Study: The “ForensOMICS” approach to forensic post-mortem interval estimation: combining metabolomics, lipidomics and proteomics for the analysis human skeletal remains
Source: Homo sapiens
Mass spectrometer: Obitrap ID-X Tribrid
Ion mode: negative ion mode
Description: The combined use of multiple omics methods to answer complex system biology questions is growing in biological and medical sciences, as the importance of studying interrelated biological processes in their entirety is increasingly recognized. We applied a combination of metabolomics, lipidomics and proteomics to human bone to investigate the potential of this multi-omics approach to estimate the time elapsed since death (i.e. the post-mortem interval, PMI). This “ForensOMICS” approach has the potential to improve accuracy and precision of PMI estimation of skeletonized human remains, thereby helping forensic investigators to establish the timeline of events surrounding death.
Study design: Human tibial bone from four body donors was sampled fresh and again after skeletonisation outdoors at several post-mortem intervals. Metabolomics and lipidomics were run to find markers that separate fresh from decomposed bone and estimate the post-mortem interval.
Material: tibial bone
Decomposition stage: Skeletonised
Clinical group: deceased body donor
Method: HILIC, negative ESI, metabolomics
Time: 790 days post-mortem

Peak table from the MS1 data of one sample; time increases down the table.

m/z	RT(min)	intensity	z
482.331	7.64	1.1e5	-
438.872	7.64	2.7e4	-
491.399	7.64	2.6e4	-
886.460	7.64	2.5e4	-
578.866	7.65	6.3e4	-
722.406	7.65	4.1e4	-
458.878	7.65	3.9e4	-
831.559	7.65	3.4e4	-
440.284	7.65	3.0e4	-
630.809	7.65	2.3e4	-
847.604	7.66	1.1e5	1
600.521	7.66	7.8e4	-
840.470	7.66	3.2e4	-
714.841	7.66	3.2e4	-
633.493	7.66	3.2e4	-
867.631	7.66	2.7e4	-
725.605	7.66	2.3e4	-
790.475	7.66	2.3e4	-
936.659	7.66	2.2e4	-
570.464	7.67	7.7e4	1
597.483	7.67	4.2e4	-
617.509	7.67	4.2e4	-
915.592	7.67	2.4e4	-
756.545	7.67	2.4e4	-
674.393	7.67	2.4e4	-
590.489	7.68	1.1e5	1
766.576	7.68	2.7e4	-
874.611	7.69	3.7e4	-
742.536	7.70	5.9e4	-
886.750	7.70	5.8e4	1
707.593	7.70	5.7e4	-
727.387	7.70	5.0e4	-
700.411	7.70	2.8e4	-
598.852	7.70	2.3e4	-
602.507	7.71	7.7e4	-
560.884	7.71	3.1e4	-
611.380	7.71	2.7e4	-
562.822	7.71	2.7e4	-
837.616	7.71	2.5e4	-
690.532	7.72	7.6e4	-
596.489	7.72	7.2e4	-
780.823	7.72	4.4e4	-
724.440	7.72	4.3e4	-
690.390	7.72	3.3e4	-
619.430	7.73	8.2e4	-
719.486	7.73	8.1e4	-
708.453	7.73	7.0e4	1
656.883	7.73	5.9e4	-
786.840	7.73	5.5e4	-
608.503	7.73	4.7e4	-
468.896	7.73	3.6e4	-
832.451	7.73	3.3e4	-
725.444	7.73	3.2e4	-
424.909	7.73	2.8e4	-
688.390	7.73	1.2e5	-
830.685	7.73	1.0e5	1
579.545	7.73	8.0e4	-
587.519	7.73	7.2e4	-
734.522	7.73	5.1e4	-
620.536	7.73	4.8e4	-
576.371	7.73	4.3e4	-
568.628	7.73	4.0e4	-
854.826	7.73	3.3e4	-
628.872	7.73	3.1e4	-
531.882	7.73	3.0e4	-
521.911	7.73	2.7e4	-
595.370	7.73	2.5e4	-
640.466	7.74	1.1e5	1
789.611	7.74	5.4e4	-
620.463	7.74	3.8e4	-
488.891	7.74	3.0e4	-
464.877	7.74	2.8e4	-
735.649	7.74	2.7e4	-
520.849	7.75	5.1e4	-
452.860	7.75	4.2e4	-
848.810	7.75	3.3e4	-
617.432	7.76	9.7e4	-
664.416	7.76	3.8e4	-
724.808	7.76	3.3e4	-
710.453	7.76	3.2e4	-
792.859	7.76	2.9e4	-
578.558	7.77	8.8e4	-
586.498	7.77	8.1e4	-
568.836	7.77	2.9e4	-
634.822	7.77	2.6e4	-
576.861	7.78	1.2e5	-
572.850	7.78	7.1e4	-
638.830	7.78	2.9e4	-
566.901	7.78	2.8e4	-
708.825	7.79	4.7e4	-
438.873	7.79	3.5e4	-
634.517	7.80	8.4e4	1
845.597	7.80	7.1e4	1
1136.004	7.80	4.4e4	1
656.822	7.80	4.1e4	-
570.509	7.80	3.7e4	3
532.864	7.80	3.3e4	-
832.563	7.80	3.2e4	-
574.848	7.80	3.1e4	-
658.561	7.80	3.0e4	-
632.347	7.80	3.0e4	-
383.351	7.80	2.7e4	-
458.860	7.80	2.3e4	-
636.822	7.81	2.3e4	-
601.376	7.81	2.2e4	-
598.851	7.81	2.2e4	-
500.850	7.82	2.3e4	-
501.145	7.83	2.7e4	-
802.584	7.83	2.5e4	-
1101.012	7.84	7.4e4	1
698.583	7.84	6.5e4	1
831.560	7.84	5.0e4	-
820.592	7.84	4.8e4	1
877.550	7.84	4.4e4	1
920.709	7.84	4.4e4	1
642.444	7.84	3.9e4	-
845.414	7.84	3.9e4	-
912.603	7.84	3.6e4	-
487.377	7.84	3.6e4	-
702.534	7.84	3.5e4	-
697.409	7.84	3.4e4	-
971.425	7.84	3.2e4	-
904.441	7.84	3.2e4	-
766.575	7.84	3.2e4	-
886.460	7.84	3.1e4	-
798.594	7.84	2.9e4	-
644.443	7.84	2.9e4	-
559.306	7.84	2.7e4	-
608.319	7.84	2.7e4	-
561.346	7.84	2.5e4	-
830.588	7.84	2.3e4	-
1127.027	7.85	1.1e5	-
772.374	7.85	7.5e4	1
647.534	7.85	7.0e4	1
869.760	7.85	6.0e4	1
733.438	7.85	5.0e4	-
919.597	7.85	4.9e4	1
873.666	7.85	4.8e4	-
663.429	7.85	4.5e4	-
1033.395	7.85	4.0e4	-
873.608	7.85	4.0e4	1
730.328	7.85	3.8e4	-
725.603	7.85	3.8e4	1
864.641	7.85	3.7e4	-
452.311	7.85	3.6e4	-
1176.902	7.85	3.2e4	1
832.449	7.85	3.1e4	1
891.403	7.85	3.0e4	-
869.630	7.85	3.0e4	-
445.220	7.85	2.7e4	-
774.587	7.85	2.4e4	-
701.537	7.85	2.4e4	-
359.261	7.85	2.3e4	-
938.825	7.85	2.3e4	-
562.516	7.85	2.3e4	-
708.612	7.86	1.1e5	1
673.461	7.86	5.6e4	1
755.544	7.86	4.4e4	-
836.454	7.86	3.7e4	-
773.419	7.86	3.0e4	-
1101.383	7.86	2.7e4	-
1027.378	7.86	2.6e4	-
759.433	7.86	2.4e4	-
661.478	7.86	2.4e4	-
961.396	7.86	2.4e4	1
941.799	7.86	2.2e4	-
689.448	7.87	1.2e5	1
748.553	7.87	9.5e4	1
897.421	7.87	9.2e4	1
621.461	7.87	7.6e4	1
605.474	7.87	7.2e4	1
667.446	7.87	5.4e4	-
983.846	7.87	4.9e4	1
757.435	7.87	4.3e4	-
754.547	7.87	4.0e4	-
825.423	7.87	3.7e4	1
893.409	7.87	3.2e4	-
823.416	7.87	3.2e4	-
847.652	7.87	3.1e4	1
887.392	7.87	3.0e4	-
716.466	7.87	2.8e4	-
751.443	7.87	2.5e4	-
767.464	7.88	1.1e5	1
601.476	7.88	6.4e4	1
965.408	7.88	5.3e4	1
1149.993	7.88	4.9e4	1
677.482	7.88	3.4e4	1
735.433	7.88	3.1e4	-
607.456	7.88	3.0e4	-
711.433	7.88	2.9e4	1
955.379	7.88	2.7e4	-
897.780	7.89	9.3e4	-
835.451	7.89	9.0e4	-
863.641	7.89	6.5e4	-
903.438	7.89	6.0e4	-
969.818	7.89	4.4e4	-
1012.866	7.89	3.9e4	-
937.823	7.89	3.4e4	-
745.470	7.89	3.3e4	-
846.417	7.89	2.8e4	-
659.489	7.89	2.8e4	-
756.352	7.89	2.4e4	-
762.452	7.90	1.1e5	-
797.398	7.90	4.7e4	-
819.405	7.90	3.7e4	-
803.419	7.90	3.2e4	-
491.315	7.90	3.1e4	-
959.390	7.90	2.9e4	-
760.578	7.90	2.9e4	-
857.596	7.90	2.4e4	-
617.585	7.90	2.2e4	-
924.651	7.91	4.8e4	1
1039.412	7.91	2.4e4	-
356.279	7.92	9.3e4	-
906.631	7.92	3.7e4	-
759.575	7.93	4.5e4	-
609.528	7.95	1.0e5	-
841.641	7.95	6.3e4	-
531.440	7.95	4.9e4	1
452.861	7.95	2.9e4	1
357.282	7.95	2.6e4	-
446.262	7.97	2.7e4	-
848.809	7.97	2.3e4	-
458.877	7.98	2.8e4	1
755.351	7.99	3.2e4	-
685.340	7.99	2.2e4	-
703.534	8.00	7.3e4	1
614.517	8.00	3.8e4	-
711.504	8.00	2.4e4	-
815.625	8.00	4.4e4	1
842.644	8.00	3.0e4	-
600.486	8.00	2.7e4	-
671.581	8.01	5.1e4	1
1010.864	8.02	7.7e4	-
471.383	8.02	7.0e4	1
1103.028	8.02	6.7e4	1
818.589	8.02	4.2e4	1
790.597	8.02	2.6e4	1
833.720	8.02	2.4e4	-
623.535	8.03	1.1e5	1
613.514	8.03	9.6e4	-
599.478	8.03	7.1e4	-
694.463	8.03	5.8e4	-
618.444	8.03	5.8e4	-
1115.024	8.03	4.9e4	-
620.442	8.03	4.8e4	-
967.815	8.03	4.5e4	1
1114.021	8.03	4.0e4	-
650.501	8.03	3.8e4	-
863.642	8.03	2.3e4	-
1009.861	8.05	9.5e4	-
678.533	8.05	4.1e4	-
695.501	8.05	3.5e4	-
1011.866	8.05	3.4e4	-
538.518	8.05	3.3e4	-
597.501	8.05	3.2e4	-
1128.015	8.05	3.0e4	-
871.700	8.05	2.6e4	1
749.554	8.05	2.4e4	-
651.530	8.05	2.3e4	-
895.776	8.06	9.7e4	1
571.495	8.06	6.5e4	1
634.539	8.06	5.8e4	-
696.505	8.06	4.2e4	-
654.566	8.06	3.4e4	-
598.514	8.06	2.9e4	-
619.448	8.06	2.6e4	-
750.590	8.06	2.6e4	-
844.603	8.06	2.5e4	-
608.451	8.07	5.9e4	-
725.606	8.07	4.8e4	1
705.439	8.07	3.7e4	1
581.432	8.08	7.8e4	1
591.460	8.08	6.6e4	1
644.537	8.08	2.5e4	-
618.521	8.09	7.9e4	1
624.511	8.09	3.8e4	-
887.461	8.09	2.7e4	-
807.427	8.09	2.4e4	-
484.329	8.10	4.8e4	-
645.540	8.10	4.1e4	-
742.528	8.10	3.3e4	-
657.505	8.11	4.1e4	1
740.602	8.12	3.7e4	1
635.526	8.13	1.0e5	1
582.508	8.13	1.0e5	-
1190.276	8.13	7.7e4	1
968.676	8.13	4.4e4	-
697.574	8.13	3.0e4	-
573.483	8.13	2.6e4	-
930.777	8.13	2.6e4	-
625.260	8.13	2.3e4	-
553.330	8.13	2.2e4	-
1165.256	8.14	1.2e5	1
560.347	8.14	1.1e5	-
1163.257	8.14	8.7e4	1
690.532	8.15	2.8e4	-
651.869	8.15	2.5e4	-
730.574	8.15	2.5e4	-
631.601	8.16	6.6e4	1
646.854	8.16	4.8e4	-
706.596	8.16	3.6e4	-
662.501	8.16	3.2e4	-
530.865	8.16	2.9e4	-
661.399	8.16	2.5e4	-
945.647	8.16	2.3e4	-
509.350	8.17	9.8e4	1
578.866	8.17	7.3e4	-
551.502	8.17	5.0e4	1
630.444	8.17	3.8e4	-
556.878	8.17	2.9e4	-
696.568	8.18	2.7e4	-
643.521	8.18	2.3e4	-
632.442	8.19	3.6e4	-
962.675	8.20	1.0e5	1
517.298	8.20	8.3e4	-
626.534	8.20	6.8e4	1
798.424	8.20	5.8e4	-
844.413	8.20	4.7e4	-
605.335	8.20	4.5e4	-
561.346	8.20	3.0e4	-
640.550	8.20	2.5e4	-
637.322	8.20	2.4e4	-
1030.661	8.20	2.3e4	1
600.510	8.21	5.3e4	-
616.505	8.21	4.4e4	1
727.388	8.21	3.5e4	-
656.823	8.21	2.4e4	-
893.617	8.22	1.2e5	1
466.301	8.22	5.8e4	-
698.500	8.22	5.1e4	-
662.546	8.22	3.4e4	-
574.847	8.22	3.1e4	-
642.835	8.22	2.5e4	-
672.576	8.22	2.3e4	-
615.533	8.23	7.7e4	1
723.407	8.23	3.2e4	-
588.836	8.23	2.7e4	-
961.605	8.23	2.6e4	-
618.847	8.23	2.3e4	-
611.381	8.23	2.2e4	-
609.344	8.24	1.1e5	1
599.317	8.24	8.5e4	1
747.427	8.24	5.7e4	-
703.534	8.24	3.7e4	1
623.541	8.24	2.9e4	-
658.366	8.24	2.8e4	-
417.285	8.24	2.6e4	-
626.334	8.24	2.4e4	-
790.476	8.24	2.4e4	-
698.795	8.24	2.3e4	-
612.510	8.25	4.3e4	-
452.860	8.25	3.5e4	-
628.871	8.25	2.9e4	-
883.596	8.25	2.4e4	-
737.591	8.26	4.9e4	1
709.361	8.26	4.4e4	1
1082.693	8.26	3.7e4	-
500.850	8.26	2.8e4	-
823.540	8.26	2.7e4	-
583.882	8.26	2.6e4	-
692.852	8.26	2.3e4	-
622.539	8.27	5.1e4	-
859.736	8.27	4.9e4	1
676.392	8.27	4.0e4	-
512.876	8.27	2.9e4	-
685.340	8.27	2.4e4	-
634.345	8.27	2.3e4	-
988.690	8.28	7.4e4	1
520.391	8.28	2.6e4	-
489.285	8.28	2.3e4	-
639.529	8.28	2.3e4	-
861.582	8.30	3.7e4	-
743.600	8.30	3.4e4	-
710.821	8.30	2.4e4	-
820.615	8.31	3.0e4	-
939.600	8.32	1.0e5	1
933.583	8.32	5.9e4	1
793.597	8.32	5.5e4	1
1007.587	8.32	5.2e4	1
1075.574	8.32	3.5e4	1
763.606	8.32	2.5e4	-
545.314	8.32	3.7e4	-
1001.569	8.32	2.9e4	-
769.446	8.32	2.5e4	-
456.251	8.32	2.2e4	-
732.438	8.33	1.2e5	-
577.518	8.33	8.4e4	1
689.392	8.33	6.0e4	-
1059.618	8.33	6.0e4	1
981.599	8.33	3.9e4	1
748.429	8.33	3.2e4	-
812.659	8.33	2.8e4	-
377.294	8.33	2.7e4	-
601.376	8.33	2.7e4	-
583.213	8.33	2.4e4	-
915.610	8.33	2.3e4	-
845.629	8.34	7.4e4	1
725.606	8.34	6.4e4	-
985.614	8.34	5.6e4	1
